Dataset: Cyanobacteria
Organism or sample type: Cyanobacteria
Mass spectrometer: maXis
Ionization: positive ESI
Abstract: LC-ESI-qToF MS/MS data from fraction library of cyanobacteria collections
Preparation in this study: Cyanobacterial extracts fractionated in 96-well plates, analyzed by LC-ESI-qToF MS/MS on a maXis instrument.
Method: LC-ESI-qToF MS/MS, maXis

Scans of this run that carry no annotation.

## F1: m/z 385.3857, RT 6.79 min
93.067: 52 | 121.072: 60 | 122.090: 40 | 132.083: 39 | 143.085: 100 | 146.102: 64 | 151.145: 42 | 152.961: 73 | 153.086: 63 | 165.009: 39 | 184.911: 46 | 185.184: 62 | 197.131: 42 | 199.900: 45 | 205.013: 46 | 213.147: 45 | 227.133: 99 | 229.146: 53 | 271.251: 46 | 277.304: 40 | 279.139: 48 | 289.225: 45 | 291.266: 44 | 322.226: 39 | 343.224: 45 | 344.230: 39 | 362.087: 45 | 366.282: 45 | 368.022: 53 | 383.290: 35

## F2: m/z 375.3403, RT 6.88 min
111.118: 21 | 121.067: 16 | 147.081: 19 | 150.095: 19 | 151.077: 23 | 193.093: 23 | 198.096: 18 | 209.131: 18 | 220.935: 21 | 222.954: 15 | 231.075: 14 | 260.744: 24 | 263.230: 16 | 270.240: 15 | 290.184: 15 | 306.236: 18 | 309.202: 100 | 310.207: 14 | 312.317: 15 | 313.898: 19 | 335.216: 15 | 357.194: 18 | 358.330: 19 | 370.982: 19 | 372.290: 15 | 373.267: 12

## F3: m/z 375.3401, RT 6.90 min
93.079: 5 | 130.056: 5 | 149.134: 5 | 151.053: 6 | 170.106: 6 | 174.925: 6 | 177.053: 5 | 182.124: 5 | 196.121: 4 | 201.076: 5 | 211.008: 5 | 236.157: 4 | 236.934: 4 | 237.084: 5 | 239.084: 5 | 246.139: 4 | 247.071: 5 | 261.149: 6 | 265.086: 5 | 301.156: 5 | 304.227: 4 | 309.203: 100 | 310.213: 30 | 311.223: 5 | 317.206: 4 | 328.125: 4 | 328.248: 5 | 335.275: 4 | 349.287: 4 | 353.316: 5 | 356.164: 5 | 372.268: 4 | 373.120: 4 | 373.282: 4

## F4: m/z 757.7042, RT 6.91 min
309.204: 100 | 310.207: 17 | 311.253: 3 | 389.266: 36 | 390.270: 14 | 469.293: 8 | 471.316: 5

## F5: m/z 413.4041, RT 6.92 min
105.068: 22 | 112.118: 16 | 121.096: 17 | 130.158: 15 | 155.090: 14 | 159.117: 15 | 169.100: 16 | 173.097: 15 | 188.115: 20 | 195.114: 27 | 196.124: 17 | 199.112: 15 | 203.105: 26 | 209.133: 17 | 215.140: 14 | 225.132: 16 | 236.160: 15 | 239.185: 20 | 255.176: 16 | 267.178: 24 | 289.211: 21 | 301.180: 35 | 311.279: 15 | 325.288: 14 | 335.277: 15 | 349.250: 15 | 349.288: 39 | 367.298: 35 | 371.176: 20 | 377.288: 51 | 378.287: 18 | 379.299: 26 | 389.189: 27 | 395.294: 100 | 396.296: 57 | 397.307: 51

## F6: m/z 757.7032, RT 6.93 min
309.204: 100 | 310.209: 15 | 311.209: 4 | 389.266: 30 | 390.270: 9 | 395.293: 3 | 469.290: 9 | 470.290: 4 | 471.308: 8

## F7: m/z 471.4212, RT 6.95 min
129.071: 42 | 169.129: 49 | 171.112: 47 | 198.090: 38 | 205.071: 50 | 225.134: 43 | 252.185: 41 | 265.151: 38 | 271.163: 37 | 295.150: 46 | 300.207: 34 | 306.198: 36 | 309.204: 100 | 310.201: 34 | 339.185: 41 | 353.013: 41 | 355.271: 36 | 369.145: 41 | 377.213: 36 | 379.295: 35 | 391.171: 47 | 394.128: 38 | 395.290: 38 | 409.330: 35 | 411.204: 38 | 411.295: 31 | 430.097: 34 | 436.288: 71 | 436.750: 44 | 438.002: 36 | 452.351: 60 | 453.293: 71 | 457.316: 46 | 468.295: 38 | 468.554: 38 | 469.300: 85

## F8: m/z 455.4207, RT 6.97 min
115.036: 20 | 115.051: 17 | 121.072: 25 | 128.013: 19 | 131.009: 16 | 147.117: 16 | 149.098: 17 | 157.101: 18 | 160.116: 18 | 168.073: 18 | 182.111: 18 | 183.129: 16 | 207.118: 17 | 214.124: 20 | 225.135: 18 | 232.790: 16 | 255.143: 15 | 269.031: 22 | 288.073: 19 | 292.171: 15 | 296.791: 18 | 309.199: 16 | 343.202: 21 | 343.317: 15 | 363.199: 16 | 375.762: 17 | 378.322: 22 | 379.302: 16 | 385.174: 17 | 389.266: 25 | 402.352: 15 | 421.247: 21 | 436.327: 20 | 437.317: 39 | 450.180: 16 | 453.301: 100

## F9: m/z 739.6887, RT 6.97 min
184.069: 4 | 239.016: 4 | 245.117: 4 | 268.956: 3 | 303.336: 5 | 305.906: 4 | 309.205: 100 | 310.207: 16 | 312.212: 4 | 375.172: 4 | 375.257: 13 | 377.225: 4 | 378.417: 4 | 381.298: 4 | 383.999: 4 | 385.154: 4 | 389.265: 70 | 389.862: 4 | 390.272: 11 | 413.281: 4 | 443.257: 6 | 451.279: 12 | 453.299: 64 | 454.303: 27 | 454.369: 4 | 455.311: 59 | 456.316: 15 | 470.163: 4 | 474.318: 4 | 598.365: 5 | 633.333: 5 | 675.786: 5 | 696.335: 4 | 706.929: 4 | 708.379: 4 | 720.559: 6

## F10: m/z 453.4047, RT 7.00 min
121.063: 67 | 135.008: 78 | 135.121: 67 | 151.151: 84 | 155.087: 84 | 177.095: 59 | 193.015: 59 | 195.166: 60 | 198.146: 92 | 216.109: 100 | 224.117: 62 | 227.148: 70 | 254.142: 83 | 261.223: 71 | 268.173: 65 | 273.156: 91 | 309.207: 92 | 329.988: 68 | 341.306: 59 | 353.172: 60 | 364.216: 59 | 379.284: 59 | 389.262: 62 | 393.868: 68 | 395.255: 71 | 396.296: 62 | 405.230: 70 | 414.264: 62 | 419.346: 67 | 433.325: 78 | 434.275: 79 | 436.384: 65 | 437.301: 67 | 447.208: 70 | 450.263: 70 | 451.259: 59

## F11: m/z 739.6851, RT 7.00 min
107.969: 7 | 111.038: 4 | 116.900: 5 | 143.045: 6 | 221.155: 4 | 226.947: 8 | 260.847: 4 | 292.909: 5 | 294.956: 6 | 307.156: 6 | 309.203: 92 | 310.206: 14 | 311.222: 4 | 336.212: 6 | 336.935: 7 | 346.239: 5 | 373.797: 4 | 375.256: 14 | 376.260: 4 | 382.998: 5 | 384.307: 6 | 389.266: 51 | 390.267: 4 | 401.235: 4 | 442.336: 4 | 451.278: 12 | 451.320: 8 | 453.296: 100 | 453.379: 6 | 454.303: 30 | 455.311: 29 | 455.394: 5 | 457.329: 7 | 482.110: 5 | 721.851: 4 | 737.335: 8

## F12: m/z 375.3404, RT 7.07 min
96.084: 51 | 135.128: 77 | 217.036: 56 | 217.846: 77 | 219.084: 57 | 238.962: 51 | 264.934: 43 | 266.263: 46 | 291.157: 51 | 300.296: 56 | 308.255: 43 | 309.206: 100 | 310.211: 47 | 315.150: 53 | 328.229: 51 | 337.215: 52 | 337.270: 54 | 339.122: 46 | 346.212: 59 | 355.225: 44 | 372.386: 61 | 373.104: 46 | 373.185: 44 | 373.238: 35 | 373.427: 54

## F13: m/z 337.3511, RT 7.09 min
111.111: 12 | 155.085: 13 | 180.105: 10 | 204.049: 11 | 210.939: 11 | 220.134: 13 | 245.147: 11 | 255.177: 12 | 257.145: 9 | 259.255: 11 | 261.097: 10 | 265.193: 13 | 266.153: 14 | 269.112: 16 | 281.111: 15 | 291.086: 10 | 294.221: 10 | 297.290: 10 | 319.201: 13 | 319.267: 17 | 321.319: 12 | 322.716: 15 | 323.130: 12 | 335.119: 22 | 335.220: 100

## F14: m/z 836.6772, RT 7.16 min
175.143: 24 | 226.159: 24 | 226.949: 36 | 229.116: 22 | 247.130: 22 | 278.209: 23 | 321.222: 25 | 331.927: 26 | 337.266: 22 | 376.239: 43 | 383.231: 25 | 389.261: 100 | 395.210: 22 | 402.253: 24 | 405.246: 26 | 407.329: 32 | 417.294: 23 | 467.309: 28 | 468.708: 25 | 482.345: 25 | 483.351: 24 | 485.260: 24 | 498.898: 25 | 537.251: 24 | 558.878: 23 | 567.405: 23 | 621.894: 27 | 648.901: 23 | 701.088: 23 | 702.903: 23 | 721.496: 24 | 741.716: 26 | 752.409: 38 | 761.440: 26 | 770.830: 24 | 778.550: 23

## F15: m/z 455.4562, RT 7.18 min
117.070: 38 | 119.109: 46 | 121.098: 39 | 129.824: 35 | 143.088: 42 | 175.064: 50 | 199.153: 47 | 215.141: 40 | 217.104: 40 | 219.214: 61 | 225.166: 79 | 234.121: 45 | 249.172: 37 | 301.010: 38 | 301.211: 38 | 334.244: 36 | 341.838: 48 | 344.023: 47 | 361.387: 44 | 365.031: 37 | 377.228: 36 | 389.270: 35 | 408.323: 38 | 411.288: 35 | 413.352: 47 | 415.272: 44 | 420.352: 36 | 421.347: 41 | 425.820: 36 | 434.183: 45 | 437.301: 54 | 438.301: 38 | 440.311: 38 | 441.343: 54 | 445.139: 48 | 453.296: 100

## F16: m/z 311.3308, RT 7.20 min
95.082: 9 | 112.975: 6 | 121.958: 7 | 136.989: 8 | 147.119: 7 | 163.143: 8 | 167.140: 7 | 178.057: 8 | 179.142: 8 | 200.931: 6 | 205.087: 8 | 205.127: 9 | 205.156: 8 | 207.167: 6 | 226.027: 7 | 227.066: 8 | 229.146: 7 | 230.114: 8 | 263.782: 7 | 265.101: 8 | 265.154: 6 | 267.134: 7 | 268.150: 8 | 270.913: 9 | 272.232: 9 | 274.294: 9 | 276.933: 8 | 281.098: 8 | 282.149: 8 | 292.279: 8 | 309.167: 10 | 309.203: 100 | 309.285: 7 | 309.368: 7

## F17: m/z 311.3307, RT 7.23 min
79.029: 6 | 109.101: 6 | 123.081: 6 | 129.089: 7 | 144.835: 6 | 149.095: 5 | 153.091: 6 | 159.039: 6 | 165.167: 6 | 177.127: 7 | 195.166: 6 | 197.150: 5 | 197.930: 6 | 209.085: 8 | 229.077: 5 | 231.892: 5 | 235.130: 6 | 237.881: 9 | 244.992: 6 | 250.145: 8 | 253.248: 6 | 263.992: 6 | 264.093: 9 | 265.128: 7 | 266.192: 6 | 272.018: 6 | 274.162: 6 | 275.287: 6 | 278.150: 6 | 279.179: 6 | 280.141: 5 | 293.182: 8 | 293.254: 10 | 308.751: 13 | 309.205: 100 | 309.283: 6

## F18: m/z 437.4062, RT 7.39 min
151.143: 65 | 159.082: 59 | 163.052: 61 | 163.080: 61 | 167.101: 80 | 177.132: 83 | 180.148: 70 | 187.148: 59 | 193.124: 71 | 199.145: 73 | 213.092: 67 | 217.201: 91 | 225.130: 74 | 229.080: 82 | 230.153: 100 | 243.140: 67 | 245.151: 67 | 262.231: 70 | 277.229: 64 | 297.195: 74 | 308.158: 70 | 323.220: 67 | 329.247: 61 | 336.234: 64 | 360.039: 71 | 362.190: 59 | 391.262: 68 | 393.323: 65 | 397.307: 64 | 413.847: 70 | 420.300: 62 | 420.341: 70 | 421.341: 64 | 423.369: 65 | 434.305: 65 | 437.406: 95

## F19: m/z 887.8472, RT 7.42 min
434.303: 4 | 451.280: 5 | 453.285: 5 | 455.314: 100 | 456.316: 40 | 457.318: 8 | 473.323: 12 | 474.330: 3 | 496.339: 5 | 668.952: 4

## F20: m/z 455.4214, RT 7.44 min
147.076: 51 | 155.085: 67 | 187.145: 56 | 189.105: 50 | 191.187: 64 | 195.136: 51 | 195.169: 53 | 210.145: 81 | 211.113: 51 | 213.130: 60 | 225.129: 57 | 247.212: 57 | 263.105: 57 | 282.157: 58 | 301.177: 58 | 312.156: 61 | 323.249: 68 | 333.322: 60 | 350.204: 50 | 367.304: 51 | 372.349: 50 | 377.226: 51 | 380.032: 68 | 381.313: 50 | 387.316: 51 | 393.280: 53 | 404.918: 53 | 411.333: 75 | 412.266: 56 | 420.263: 79 | 434.371: 54 | 437.304: 93 | 441.299: 100 | 449.314: 69 | 453.203: 61 | 455.419: 85

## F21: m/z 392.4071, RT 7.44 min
109.097: 16 | 124.036: 16 | 149.026: 21 | 149.078: 16 | 150.086: 17 | 151.036: 19 | 151.065: 19 | 151.089: 16 | 167.053: 17 | 168.915: 16 | 171.139: 20 | 192.135: 33 | 193.140: 16 | 197.131: 17 | 220.174: 30 | 221.175: 100 | 222.180: 35 | 229.119: 21 | 235.207: 18 | 236.163: 48 | 243.214: 22 | 250.175: 73 | 276.191: 23 | 278.210: 16 | 290.215: 16 | 291.172: 16 | 326.308: 17 | 327.171: 15 | 348.259: 17 | 373.321: 16 | 374.311: 45 | 375.310: 23 | 378.289: 17 | 379.294: 17 | 388.167: 17 | 390.256: 24

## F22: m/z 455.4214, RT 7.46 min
107.078: 81 | 131.088: 61 | 133.103: 67 | 137.025: 73 | 139.141: 60 | 148.118: 63 | 156.989: 70 | 180.071: 61 | 181.108: 64 | 191.069: 71 | 207.096: 67 | 231.096: 67 | 235.061: 71 | 274.100: 63 | 276.117: 67 | 281.152: 61 | 289.179: 70 | 295.229: 59 | 367.977: 60 | 373.286: 64 | 379.024: 60 | 384.865: 60 | 388.241: 76 | 389.277: 66 | 391.297: 63 | 393.272: 70 | 397.311: 99 | 398.271: 66 | 411.471: 70 | 419.256: 70 | 427.280: 80 | 434.277: 61 | 441.332: 67 | 441.387: 77 | 453.281: 100 | 453.340: 84

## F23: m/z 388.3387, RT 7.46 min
123.114: 40 | 131.097: 32 | 139.089: 37 | 148.113: 36 | 149.093: 68 | 151.092: 37 | 158.060: 36 | 158.098: 39 | 166.136: 40 | 176.107: 42 | 194.114: 28 | 207.165: 31 | 212.123: 33 | 216.103: 37 | 221.172: 38 | 262.181: 25 | 269.315: 49 | 276.122: 100 | 283.201: 37 | 295.147: 41 | 309.211: 77 | 324.198: 36 | 326.290: 36 | 349.188: 33 | 353.272: 33 | 369.249: 39 | 369.356: 34 | 371.233: 32 | 374.300: 22 | 378.765: 33 | 386.268: 35

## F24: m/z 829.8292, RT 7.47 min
105.088: 6 | 143.083: 6 | 143.102: 6 | 158.105: 7 | 187.085: 8 | 187.110: 6 | 189.130: 6 | 193.200: 19 | 203.146: 11 | 213.133: 6 | 215.209: 6 | 217.137: 6 | 225.161: 6 | 253.173: 6 | 255.215: 6 | 262.176: 10 | 267.178: 6 | 271.163: 6 | 300.280: 6 | 337.292: 7 | 346.205: 6 | 351.292: 12 | 367.305: 6 | 369.316: 19 | 370.318: 9 | 379.300: 27 | 379.369: 6 | 381.302: 8 | 388.237: 6 | 397.310: 40 | 398.313: 10 | 403.269: 7 | 415.321: 100 | 415.377: 6 | 416.324: 33 | 417.331: 11

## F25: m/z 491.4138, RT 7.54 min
122.105: 61 | 139.040: 50 | 158.967: 44 | 174.079: 45 | 199.060: 56 | 203.115: 49 | 205.133: 44 | 218.923: 40 | 223.096: 54 | 229.140: 47 | 233.142: 41 | 240.232: 44 | 256.182: 40 | 288.925: 74 | 314.251: 44 | 315.140: 43 | 315.982: 39 | 333.278: 47 | 353.277: 50 | 365.279: 48 | 373.286: 56 | 378.792: 44 | 379.160: 45 | 415.244: 41 | 416.316: 47 | 421.001: 43 | 441.286: 40 | 442.227: 56 | 449.308: 62 | 451.290: 100 | 454.302: 69 | 469.842: 54 | 473.247: 40 | 474.347: 49 | 489.316: 45 | 489.816: 46

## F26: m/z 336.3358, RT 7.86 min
83.047: 5 | 113.964: 5 | 119.086: 4 | 129.051: 8 | 130.993: 5 | 131.085: 5 | 135.000: 10 | 143.086: 5 | 152.110: 10 | 163.096: 5 | 165.115: 4 | 183.115: 5 | 194.079: 9 | 195.088: 9 | 196.119: 4 | 202.980: 6 | 217.155: 4 | 224.128: 100 | 225.099: 4 | 225.134: 15 | 227.052: 5 | 273.199: 5 | 287.695: 5 | 314.163: 5 | 323.704: 6 | 326.114: 5 | 334.283: 4

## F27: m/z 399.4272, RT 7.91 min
109.099: 11 | 133.101: 20 | 139.076: 21 | 143.086: 10 | 145.102: 13 | 148.127: 10 | 155.084: 9 | 159.117: 13 | 161.137: 9 | 172.126: 9 | 183.117: 13 | 185.132: 13 | 191.184: 9 | 198.135: 13 | 199.152: 21 | 207.221: 9 | 210.145: 12 | 211.147: 10 | 226.814: 9 | 239.194: 9 | 257.184: 13 | 267.181: 10 | 269.186: 12 | 271.236: 21 | 297.272: 10 | 323.272: 28 | 351.305: 9 | 353.318: 14 | 363.309: 21 | 371.332: 22 | 372.340: 15 | 379.293: 14 | 381.317: 100 | 382.317: 19 | 397.222: 17 | 397.308: 10

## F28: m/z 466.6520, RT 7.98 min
140.069: 55 | 154.978: 64 | 155.003: 58 | 174.023: 63 | 177.082: 57 | 182.078: 57 | 189.025: 52 | 221.091: 79 | 226.194: 67 | 242.280: 69 | 243.937: 54 | 285.081: 67 | 332.263: 79 | 375.848: 54 | 382.294: 63 | 414.832: 57 | 416.341: 54 | 421.219: 54 | 428.169: 82 | 449.231: 52 | 450.285: 55 | 451.397: 55 | 463.778: 69 | 464.312: 100

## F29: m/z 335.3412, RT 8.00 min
121.066: 23 | 143.934: 31 | 207.101: 33 | 239.233: 32 | 253.083: 23 | 261.261: 32 | 279.239: 31 | 289.228: 31 | 292.149: 27 | 292.261: 29 | 318.276: 23 | 319.260: 23 | 331.934: 27 | 333.112: 21 | 333.148: 30 | 333.174: 25 | 333.242: 100 | 333.338: 25

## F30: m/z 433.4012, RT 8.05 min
119.088: 47 | 120.984: 48 | 125.112: 50 | 133.091: 48 | 138.133: 49 | 151.077: 45 | 183.237: 50 | 207.256: 45 | 217.200: 55 | 219.111: 50 | 226.951: 51 | 247.123: 45 | 250.113: 43 | 250.163: 57 | 264.182: 51 | 281.247: 51 | 282.145: 43 | 286.190: 44 | 287.201: 44 | 293.180: 47 | 296.193: 42 | 333.200: 42 | 345.193: 62 | 357.139: 44 | 363.264: 44 | 366.301: 45 | 367.282: 47 | 368.268: 47 | 384.298: 43 | 391.350: 43 | 394.273: 49 | 412.288: 61 | 413.295: 100 | 413.342: 47 | 415.333: 79 | 431.319: 50

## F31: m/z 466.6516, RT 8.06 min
123.117: 50 | 223.149: 62 | 242.286: 100 | 243.946: 55 | 266.055: 63 | 289.255: 55 | 296.844: 58 | 299.197: 61 | 308.907: 55 | 313.185: 61 | 331.220: 49 | 347.155: 63 | 350.250: 51 | 376.385: 80 | 383.797: 88 | 399.198: 49 | 405.280: 49 | 432.230: 63 | 435.239: 47 | 443.409: 59 | 450.788: 46 | 451.274: 54 | 456.263: 68 | 463.268: 70 | 463.302: 63 | 464.266: 43 | 464.305: 80

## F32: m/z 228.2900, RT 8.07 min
65.898: 28 | 93.881: 26 | 105.934: 23 | 107.088: 30 | 117.929: 27 | 118.940: 23 | 145.930: 100 | 155.981: 28 | 158.961: 56 | 163.955: 29 | 174.010: 30 | 183.073: 24 | 183.124: 32 | 184.887: 24 | 185.098: 23 | 185.128: 28 | 190.126: 31 | 194.139: 44 | 207.035: 28 | 210.229: 32

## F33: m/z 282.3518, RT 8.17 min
97.103: 30 | 99.097: 22 | 100.075: 34 | 111.078: 31 | 111.118: 24 | 112.120: 34 | 114.097: 40 | 123.116: 25 | 124.105: 22 | 125.131: 53 | 128.106: 21 | 133.084: 25 | 135.117: 27 | 139.147: 46 | 143.121: 28 | 149.131: 48 | 151.153: 25 | 156.164: 37 | 163.149: 35 | 164.151: 27 | 167.142: 34 | 168.173: 28 | 179.179: 22 | 185.192: 21 | 198.188: 22 | 235.990: 40 | 239.155: 32 | 240.240: 25 | 240.993: 25 | 241.886: 35 | 243.147: 27 | 247.240: 100 | 248.244: 49 | 258.194: 27 | 265.255: 56 | 267.257: 24

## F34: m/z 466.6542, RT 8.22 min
161.126: 56 | 175.087: 64 | 228.994: 48 | 233.028: 53 | 236.124: 44 | 240.878: 42 | 243.939: 51 | 245.218: 60 | 264.929: 59 | 283.174: 44 | 289.139: 42 | 300.208: 60 | 302.242: 54 | 307.854: 52 | 328.219: 42 | 363.187: 49 | 373.224: 59 | 377.310: 52 | 384.322: 59 | 427.127: 49 | 427.275: 51 | 433.317: 45 | 454.741: 60 | 456.235: 42 | 457.230: 51 | 463.253: 42 | 463.786: 100 | 464.179: 49 | 464.311: 95

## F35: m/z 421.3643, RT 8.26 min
115.038: 38 | 117.068: 32 | 123.043: 34 | 125.129: 35 | 129.990: 42 | 133.123: 33 | 136.045: 27 | 141.057: 33 | 149.027: 27 | 151.079: 37 | 158.956: 29 | 194.935: 30 | 201.134: 34 | 214.038: 33 | 220.103: 32 | 224.175: 52 | 225.921: 31 | 226.104: 41 | 239.885: 34 | 262.267: 28 | 277.084: 41 | 277.173: 27 | 286.179: 28 | 294.181: 30 | 295.195: 37 | 351.669: 37 | 354.024: 28 | 354.286: 36 | 355.073: 32 | 361.305: 55 | 378.927: 39 | 382.324: 28 | 418.319: 29 | 419.244: 34 | 419.289: 100 | 419.747: 34

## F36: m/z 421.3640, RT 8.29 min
115.122: 70 | 125.129: 61 | 153.055: 72 | 185.103: 61 | 218.922: 56 | 227.140: 69 | 245.168: 62 | 288.924: 59 | 309.113: 61 | 314.280: 64 | 319.217: 67 | 354.155: 69 | 373.167: 62 | 378.982: 73 | 383.142: 59 | 385.303: 66 | 390.271: 69 | 401.341: 62 | 404.338: 62 | 418.262: 55 | 419.137: 75 | 419.289: 100 | 419.737: 64

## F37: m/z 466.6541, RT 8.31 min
136.917: 49 | 170.191: 47 | 177.964: 47 | 193.083: 56 | 226.960: 59 | 234.014: 55 | 242.283: 68 | 243.293: 64 | 262.941: 62 | 283.178: 55 | 298.889: 51 | 308.330: 50 | 309.186: 46 | 321.107: 46 | 328.069: 49 | 332.937: 60 | 341.028: 50 | 352.196: 46 | 359.311: 63 | 362.214: 54 | 374.217: 63 | 377.368: 47 | 382.219: 63 | 389.344: 49 | 391.447: 59 | 409.338: 47 | 411.240: 46 | 431.204: 50 | 447.334: 100 | 463.288: 53 | 463.793: 55 | 464.214: 59 | 464.293: 40 | 464.788: 68

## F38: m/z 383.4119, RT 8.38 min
110.115: 57 | 154.088: 38 | 166.120: 62 | 171.114: 38 | 175.966: 45 | 179.990: 53 | 197.133: 43 | 209.050: 43 | 215.041: 57 | 220.996: 41 | 225.169: 45 | 230.122: 54 | 255.997: 43 | 273.220: 38 | 278.208: 43 | 279.208: 55 | 280.210: 49 | 300.192: 45 | 301.144: 40 | 350.727: 52 | 357.222: 41 | 363.302: 41 | 364.315: 40 | 365.261: 43 | 367.276: 51 | 368.295: 46 | 381.302: 100 | 383.415: 42

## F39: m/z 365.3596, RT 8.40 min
121.098: 8 | 128.994: 8 | 149.090: 21 | 151.075: 9 | 158.962: 7 | 175.112: 7 | 177.164: 8 | 179.070: 7 | 179.102: 9 | 193.156: 11 | 221.171: 7 | 222.156: 13 | 226.176: 8 | 226.947: 9 | 227.954: 9 | 233.154: 7 | 237.143: 8 | 239.156: 8 | 239.184: 7 | 249.192: 9 | 263.163: 100 | 264.164: 19 | 266.146: 7 | 277.184: 9 | 278.189: 8 | 279.229: 9 | 299.198: 13 | 299.923: 7 | 300.189: 7 | 305.253: 9 | 320.972: 9 | 336.301: 9 | 345.182: 7 | 347.256: 16 | 348.263: 9 | 363.156: 14

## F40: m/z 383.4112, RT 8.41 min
124.086: 58 | 145.008: 43 | 147.114: 51 | 159.117: 44 | 182.997: 40 | 191.175: 66 | 194.108: 67 | 197.132: 41 | 209.142: 100 | 213.126: 42 | 215.150: 41 | 227.141: 57 | 228.162: 49 | 229.160: 54 | 251.171: 46 | 281.871: 39 | 295.259: 64 | 309.205: 46 | 315.118: 52 | 317.857: 54 | 318.265: 48 | 345.252: 50 | 348.205: 42 | 363.312: 57 | 381.311: 40
